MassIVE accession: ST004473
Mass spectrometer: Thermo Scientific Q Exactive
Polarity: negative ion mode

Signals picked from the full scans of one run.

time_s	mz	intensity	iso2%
183	317.088	2.0e5	-
183	239.033	1.9e5	-
183	330.128	2.0e5	-
183	294.083	1.8e5	-
184	378.141	3.4e5	-
184	461.204	2.6e5	-
184	300.026	2.2e5	-
184	357.302	3.2e5	-
184	487.219	2.4e5	-
184	286.101	2.1e5	-
184	322.114	2.1e5	-
184	167.108	1.9e5	-
184	387.130	1.9e5	-
184	473.203	2.5e5	-
184	95.980	1.8e5	-
185	364.125	3.4e5	-
185	224.028	2.6e5	-
185	142.996	2.2e5	-
185	179.035	2.0e5	-
185	390.185	1.9e5	-
185	283.192	1.9e5	-
185	304.112	2.5e5	-
185	223.020	2.4e5	-
185	170.054	2.3e5	-
185	489.235	2.3e5	-
185	397.186	2.2e5	-
185	388.995	1.9e5	-
185	227.005	1.8e5	-
186	379.116	2.1e5	-
186	471.223	2.1e5	-
186	255.051	2.0e5	-
186	203.129	3.2e5	-
186	304.148	2.4e5	-
186	348.130	2.3e5	-
186	246.070	2.0e5	-
186	309.075	1.9e5	-
187	273.062	1.8e5	-
187	385.223	1.8e5	-
187	227.041	3.1e5	-
187	233.067	1.8e5	-
